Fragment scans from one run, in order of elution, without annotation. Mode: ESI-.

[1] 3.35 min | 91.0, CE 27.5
59.0(5.5)
70.9(8.6)
89.0(4.0)
91.0(100.0)

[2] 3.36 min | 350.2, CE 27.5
211.0(14.1)
245.1(20.5)
263.1(100.0)
332.2(2.4)

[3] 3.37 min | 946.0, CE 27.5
539.3(6.8)
540.2(6.3)
561.2(23.5)
562.2(8.2)
563.2(2.7)
597.3(2.4)
641.3(6.2)
659.3(100.0)
660.2(19.8)
661.3(5.0)
671.6(2.1)
677.3(3.1)
809.6(3.2)
811.0(2.3)
818.5(3.3)
829.4(19.3)
830.5(5.5)
867.0(4.0)
896.5(2.5)
905.9(4.0)
914.6(3.7)
915.5(7.5)
922.6(5.1)
924.8(9.1)
926.4(2.4)
927.4(7.4)
928.4(3.3)
929.1(6.9)

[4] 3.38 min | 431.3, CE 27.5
165.0(3.1)
241.2(11.7)
242.1(3.4)
243.1(5.8)
273.1(24.8)
274.2(5.5)
275.2(21.0)
276.2(3.6)
287.1(5.2)
290.1(4.2)
305.2(50.0)
306.2(5.9)
317.3(5.5)
318.3(5.0)
319.2(72.6)
320.2(11.9)
334.4(4.2)
336.2(2.6)
337.1(2.6)
349.2(100.0)
350.1(19.2)
351.1(73.7)
352.3(15.6)
355.3(6.0)
368.4(3.5)
412.2(8.4)
413.2(9.0)
416.0(3.4)

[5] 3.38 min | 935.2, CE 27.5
539.2(94.2)
540.3(22.0)
541.2(4.8)
557.3(7.7)
558.2(2.7)
619.3(46.3)
620.4(15.2)
637.3(100.0)
638.3(25.6)
639.3(3.8)
655.2(2.6)
857.6(4.6)
904.3(5.0)
917.2(52.2)
918.1(18.6)
925.9(28.3)
926.6(5.5)

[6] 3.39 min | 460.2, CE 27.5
137.1(3.3)
281.0(100.0)
282.1(11.0)

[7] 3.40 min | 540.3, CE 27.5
310.2(2.4)
529.3(100.0)
530.1(2.7)

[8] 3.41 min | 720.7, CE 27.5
645.6(4.8)
651.3(6.7)
654.0(8.3)
654.6(3.6)
660.5(5.5)
661.5(10.9)
666.1(3.1)
675.2(6.2)
676.3(14.2)
680.0(25.4)
680.9(6.9)
684.2(20.3)
685.1(3.8)
688.3(10.2)
689.8(13.7)
690.7(26.7)
692.2(8.0)
694.1(17.3)
698.8(45.5)
700.2(44.8)
701.0(4.1)
702.2(7.7)
704.5(89.1)
705.3(100.0)
706.4(17.6)
708.4(39.5)
709.1(16.1)
710.7(36.9)

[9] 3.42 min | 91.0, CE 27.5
59.0(6.5)
70.9(5.7)
89.0(3.0)
91.0(100.0)

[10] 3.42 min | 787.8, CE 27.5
728.4(6.6)
729.4(3.5)
769.6(11.5)
770.4(5.0)
772.3(2.7)
778.6(100.0)
779.5(12.6)
780.1(2.9)

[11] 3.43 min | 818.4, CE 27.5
646.0(2.1)
655.2(4.4)
676.7(4.6)
695.7(3.1)
707.3(2.5)
708.3(5.3)
715.0(3.8)
723.7(100.0)
732.8(4.3)
750.9(2.2)
759.1(7.3)
760.1(2.4)
763.7(29.2)
764.5(8.4)
772.6(29.2)
773.2(3.8)
774.1(2.1)
775.2(2.2)
779.6(3.0)
787.1(13.7)
788.3(11.9)
795.9(3.0)
796.9(7.3)
797.8(5.0)
800.5(27.7)
801.5(11.4)
803.2(2.8)
809.5(27.7)

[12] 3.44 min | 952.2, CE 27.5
730.4(12.6)
731.5(2.9)
844.3(2.1)
878.6(2.6)
891.9(3.7)
898.1(5.6)
904.2(2.8)
907.1(26.6)
908.0(3.9)
913.2(25.8)
913.9(8.7)
919.2(11.4)
920.0(4.6)
922.2(81.9)
923.0(15.7)
928.2(100.0)
929.0(23.5)
933.8(5.8)
934.4(12.6)
937.1(94.2)
938.0(8.1)

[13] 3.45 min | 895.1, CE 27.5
783.1(4.4)
787.5(2.3)
821.9(2.5)
834.9(2.2)
835.7(3.3)
841.1(7.3)
841.9(2.7)
847.3(2.7)
849.9(13.1)
850.6(20.0)
856.1(23.9)
856.9(6.8)
862.2(8.7)
863.1(2.1)
865.0(64.2)
865.7(54.0)
871.1(100.0)
872.0(18.0)
877.1(14.0)
879.9(70.8)
880.6(54.8)

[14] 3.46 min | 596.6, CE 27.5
556.4(3.5)
561.2(2.3)
566.7(36.9)
570.6(22.6)
576.3(80.4)
577.0(100.0)
580.5(49.5)
581.1(16.3)
584.6(4.1)
586.4(75.4)
587.1(4.0)

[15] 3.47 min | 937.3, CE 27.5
905.9(100.0)
926.5(2.6)

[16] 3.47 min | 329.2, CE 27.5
207.1(2.1)
253.1(4.3)
271.2(100.0)
272.2(17.3)
285.2(3.0)
311.2(39.1)
312.2(9.9)

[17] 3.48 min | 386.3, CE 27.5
253.1(3.2)
271.1(23.4)
272.2(5.3)
284.1(3.6)
310.7(4.8)
311.3(15.7)
312.3(4.3)
324.1(2.9)
328.2(100.0)
329.3(21.1)
342.2(9.8)
368.2(3.6)

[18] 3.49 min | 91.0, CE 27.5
58.9(5.6)
70.9(9.3)
89.0(3.3)
90.9(100.0)

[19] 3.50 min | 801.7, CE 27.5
756.3(4.3)
757.2(3.5)
783.6(10.1)
784.7(2.0)
792.7(100.0)
793.5(12.0)

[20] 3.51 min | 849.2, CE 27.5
570.5(4.8)
627.6(7.4)
739.4(4.6)
753.3(7.5)
754.4(5.2)
761.4(7.2)
776.2(4.5)
783.3(33.5)
784.4(17.3)
789.2(4.2)
802.9(9.1)
811.4(6.8)
812.1(9.6)
815.9(19.7)
817.4(37.3)
818.2(40.0)
818.9(10.9)
824.5(34.3)
825.2(18.7)
826.6(100.0)
827.6(24.9)
829.4(4.2)
830.9(33.2)
832.0(5.5)
833.6(60.9)
834.4(17.4)
836.6(9.6)
839.7(21.0)

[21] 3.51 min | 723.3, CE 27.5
689.0(3.1)
696.9(7.1)
702.9(2.0)
703.5(13.3)
707.8(100.0)
710.1(2.9)
712.1(7.0)

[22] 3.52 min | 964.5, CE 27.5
717.1(10.0)
717.9(2.1)
926.1(2.4)
938.1(17.9)
943.4(28.6)
944.1(100.0)
945.0(2.3)
947.0(3.4)
948.6(2.1)
949.9(68.3)
952.7(15.9)

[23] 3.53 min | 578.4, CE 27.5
459.1(2.1)
473.6(2.9)
477.7(7.8)
483.8(16.7)
562.4(15.8)
566.0(100.0)
567.4(4.6)
569.5(12.7)

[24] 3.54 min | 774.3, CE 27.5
717.0(3.5)
726.0(3.9)
754.3(16.9)
757.9(2.1)
758.6(100.0)
760.3(3.2)
761.1(2.8)
762.8(9.3)

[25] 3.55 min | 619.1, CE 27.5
477.7(6.3)
483.7(8.9)
541.6(4.4)
592.6(2.4)
600.0(2.7)
600.8(2.1)
603.3(20.7)
605.0(2.3)
606.7(100.0)
607.4(6.0)
610.1(9.0)

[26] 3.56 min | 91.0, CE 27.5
59.0(4.7)
70.9(7.5)
88.9(2.9)
90.9(100.0)

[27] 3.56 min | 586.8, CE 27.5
366.6(5.9)
367.2(7.5)
542.4(3.6)
543.2(3.0)
553.4(15.7)
562.2(3.8)
568.0(2.8)
571.1(100.0)
572.3(3.0)
575.7(55.1)

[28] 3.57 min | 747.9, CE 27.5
506.7(2.3)
516.8(6.8)
667.2(6.7)
689.2(13.0)
692.6(11.3)
698.7(4.2)
699.4(9.6)
703.4(66.7)
704.1(16.8)
708.4(4.2)
709.7(5.6)
710.6(9.2)
711.7(3.5)
713.9(3.6)
714.5(100.0)
721.3(4.9)
728.0(6.2)
732.2(34.4)
732.8(29.9)
737.0(32.1)

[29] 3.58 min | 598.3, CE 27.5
444.4(2.7)
459.2(2.8)
471.8(4.1)
506.8(3.6)
511.0(4.9)
516.9(37.5)
517.8(4.4)
558.7(3.7)
559.7(2.1)
562.7(66.2)
563.6(4.1)
566.9(3.1)
567.9(11.7)
571.4(28.6)
579.2(2.3)
580.7(3.8)
581.9(3.4)
583.7(4.2)
585.8(100.0)
589.2(37.4)

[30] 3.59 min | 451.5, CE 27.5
225.1(100.0)
226.2(12.3)
309.2(2.3)
333.4(2.5)
351.3(3.8)
367.2(15.9)
368.2(3.2)
433.3(52.7)
434.3(17.1)

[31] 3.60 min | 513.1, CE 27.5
229.1(2.1)
299.2(2.0)
397.2(3.1)
414.1(2.2)
424.4(4.4)
427.3(3.8)
431.4(2.6)
434.3(3.6)
438.3(2.0)
450.8(10.5)
451.4(100.0)
452.3(2.6)
468.4(10.5)
480.1(5.4)
482.5(2.5)
494.2(2.8)
495.3(4.7)
496.3(10.9)

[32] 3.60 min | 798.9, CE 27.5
506.8(2.1)
708.7(2.2)
749.5(2.2)
750.2(2.3)
754.3(57.0)
755.0(6.1)
756.9(2.3)
760.8(14.9)
765.2(100.0)
766.3(3.9)
769.9(3.1)
775.5(10.4)
776.4(3.7)
779.3(2.8)
783.3(21.6)
784.0(2.9)
787.7(26.8)

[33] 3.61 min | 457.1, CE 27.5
311.3(4.8)
313.1(14.4)
314.3(4.0)
343.2(16.3)
345.1(95.8)
346.1(21.8)
375.1(46.1)
376.4(12.4)
377.2(100.0)
378.3(22.9)

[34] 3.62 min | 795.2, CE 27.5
717.2(2.6)
742.4(3.4)
776.3(3.5)
777.2(9.3)
785.7(100.0)
786.7(17.0)

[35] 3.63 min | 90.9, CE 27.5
58.9(3.9)
70.9(7.5)
89.0(3.9)
90.9(100.0)

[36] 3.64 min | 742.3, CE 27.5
467.2(2.0)
581.4(7.7)
678.0(6.4)
680.0(6.0)
682.3(6.0)
686.1(6.1)
698.4(5.3)
708.7(4.9)
712.3(28.5)
714.2(5.2)
715.6(7.4)
717.3(15.0)
719.8(6.0)
720.8(5.9)
721.6(2.0)
722.9(50.6)
726.2(38.3)
727.8(33.0)
728.6(7.4)
729.3(18.0)
730.0(5.1)
731.4(100.0)

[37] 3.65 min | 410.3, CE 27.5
127.5(3.1)
128.1(32.9)
153.9(3.2)
219.1(10.2)
220.3(2.4)
263.1(61.1)
264.2(9.1)
281.1(61.4)
282.1(7.1)
329.1(5.9)
330.1(2.8)
348.3(3.7)
366.2(3.1)
374.0(3.8)
392.1(100.0)
393.2(16.9)

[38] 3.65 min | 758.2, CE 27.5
641.5(6.5)
679.6(24.1)
683.0(5.4)
687.3(5.0)
689.1(6.8)
689.9(7.3)
699.4(9.3)
704.0(17.9)
712.1(8.2)
713.5(14.1)
717.6(59.9)
721.5(18.0)
722.3(5.0)
723.8(7.5)
727.7(73.5)
731.3(7.3)
732.4(9.0)
733.6(25.2)
734.3(20.2)
736.6(18.8)
737.7(62.3)
738.9(6.3)
740.2(8.3)
742.4(100.0)
743.6(39.6)
744.5(10.0)
746.3(18.1)
748.4(97.9)

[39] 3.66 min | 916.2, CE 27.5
871.5(3.4)
897.3(3.4)
898.0(3.6)
898.7(4.6)
906.8(100.0)
907.5(14.1)
908.2(6.3)

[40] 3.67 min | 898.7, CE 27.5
785.5(9.0)
786.4(4.8)
839.7(7.1)
846.4(4.7)
847.2(3.9)
854.4(7.4)
855.0(4.2)
855.6(2.1)
861.3(22.0)
861.9(21.0)
862.5(5.6)
867.5(3.2)
868.4(2.2)
876.6(100.0)
877.6(17.6)
883.6(7.6)

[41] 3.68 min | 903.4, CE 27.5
340.2(6.7)
397.2(9.6)
414.3(7.3)
448.3(8.2)
454.2(11.7)
470.2(11.0)
471.3(10.6)
505.4(21.3)
510.3(7.0)
511.3(8.7)
562.4(27.3)
563.4(6.6)
567.3(13.7)
584.3(12.1)
585.4(10.3)
619.4(42.2)
620.5(13.1)
624.4(10.3)
641.4(19.0)
676.3(7.0)
732.4(28.6)
738.3(9.5)
754.3(37.5)
755.3(13.2)
789.5(25.0)
846.5(8.4)
885.4(100.0)
886.5(29.8)

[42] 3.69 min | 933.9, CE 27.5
485.2(2.1)
591.3(8.7)
592.4(2.6)
646.1(5.4)
674.3(6.6)
675.3(3.0)
681.8(30.9)
682.6(4.9)
701.1(6.9)
702.0(2.1)
709.1(9.8)
710.1(100.0)
711.1(24.0)
758.5(3.9)
759.3(4.7)
767.6(10.4)
833.5(8.2)
856.0(2.4)
915.8(3.3)
917.0(2.7)
924.7(11.3)
925.5(4.1)

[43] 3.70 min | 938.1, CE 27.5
347.1(6.8)
569.3(7.6)
575.3(7.1)
587.0(5.5)
588.0(7.1)
605.2(49.6)
606.2(14.1)
635.3(100.0)
636.1(37.8)
656.9(10.6)
764.7(6.4)
827.0(15.3)
838.7(18.3)
871.4(13.6)
893.8(69.2)
896.0(7.8)
898.1(50.3)
899.2(15.0)
906.7(31.3)
907.5(61.9)
914.4(35.8)
916.0(62.4)
917.1(25.4)
920.1(97.6)
921.3(54.6)
923.3(25.7)
924.1(8.3)
928.8(35.8)

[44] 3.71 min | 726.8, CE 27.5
477.9(2.9)
674.1(4.6)
695.9(11.9)
696.6(5.7)
699.9(2.4)
700.7(4.8)
702.2(3.1)
706.7(12.3)
707.3(8.5)
708.3(7.0)
709.0(2.6)
711.3(100.0)
713.2(4.6)
714.4(2.7)
715.7(2.6)

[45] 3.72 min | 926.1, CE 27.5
349.2(2.5)
653.4(4.2)
667.4(3.5)
668.5(16.6)
669.5(2.8)
676.2(4.3)
727.8(2.1)
789.3(3.2)
894.0(2.2)
896.7(2.4)
901.5(3.3)
903.5(18.0)
904.4(5.3)
905.3(4.1)
906.4(10.2)
909.3(3.0)
911.2(91.6)
911.9(100.0)
912.7(19.2)
915.7(3.1)
917.9(2.9)

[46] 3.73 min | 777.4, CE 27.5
716.9(9.6)
718.0(2.3)
726.0(7.8)
727.1(2.0)
732.6(2.5)
757.6(16.9)
758.5(2.8)
762.0(100.0)
762.9(3.5)
764.2(5.0)
765.0(2.1)
766.6(3.0)

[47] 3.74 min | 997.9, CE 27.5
648.5(3.8)
710.1(8.3)
718.8(4.0)
719.5(7.3)
720.4(3.2)
736.6(2.4)
738.4(2.5)
745.6(25.6)
746.6(10.6)
765.2(10.1)
774.1(100.0)
775.0(15.6)
822.3(5.0)
823.1(5.5)
831.7(6.8)
864.6(2.7)
897.5(5.8)
898.3(3.3)
960.3(2.3)
961.0(2.3)
967.1(2.0)
967.8(3.5)
979.8(9.8)
980.7(3.7)
988.5(15.1)
989.5(2.4)

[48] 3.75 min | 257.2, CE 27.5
195.1(52.2)
196.2(6.1)
239.1(100.0)
240.2(15.1)

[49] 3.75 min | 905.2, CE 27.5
591.3(6.1)
592.4(3.0)
646.2(15.0)
646.9(4.9)
672.6(3.2)
674.7(10.8)
675.5(4.2)
681.6(69.8)
682.4(12.9)
683.2(3.3)
700.9(4.1)
709.1(10.5)
710.1(100.0)
710.9(15.3)
758.2(2.8)
767.5(13.2)
768.5(5.9)
785.6(4.0)
794.5(28.7)
795.2(7.0)
805.1(6.2)
805.8(8.2)
840.7(3.3)
871.6(3.1)
881.6(3.7)
886.2(3.0)
887.1(3.3)
896.1(15.2)

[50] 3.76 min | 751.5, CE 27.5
417.7(2.8)
462.1(2.7)
506.9(12.5)
517.0(22.5)
674.2(21.6)
675.1(5.6)
687.4(2.7)
691.2(2.7)
696.0(46.5)
696.9(10.5)
702.4(9.0)
706.8(42.4)
707.4(37.9)
708.5(15.6)
709.5(7.0)
713.4(25.6)
717.9(97.4)
719.1(4.8)
720.1(3.4)
720.9(2.5)
731.5(8.3)
732.3(5.3)
733.5(4.3)
735.9(100.0)
736.9(4.7)
738.3(3.8)
739.6(6.3)
740.6(21.4)

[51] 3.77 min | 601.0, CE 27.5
438.3(2.8)
463.6(5.9)
472.1(7.5)
478.5(10.7)
501.3(2.7)
505.0(3.9)
506.7(18.1)
510.6(10.1)
511.5(3.9)
516.8(100.0)
518.0(7.0)
557.4(2.7)
561.8(3.2)
565.5(53.7)
566.3(5.6)
570.0(2.7)
570.7(9.4)
571.5(3.7)
572.5(5.0)
574.1(38.7)
576.9(3.1)
582.2(5.8)
583.5(4.2)
585.4(6.4)
586.5(38.8)
588.4(92.2)
589.3(8.7)
592.2(6.0)

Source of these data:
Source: Rattus norvegicus
Instrument: Thermo Q Exactive Orbitrap
Study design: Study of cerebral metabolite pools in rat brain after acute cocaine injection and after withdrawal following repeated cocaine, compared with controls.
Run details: material: brain tissue; method: negative mode, reversed phase C18-PFP; chromatography: Reversed phase; ACE Excel 2 C18-PFP (100 x 2.1mm, 2um)
Data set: Cocaine administration and withdrawal
Accession: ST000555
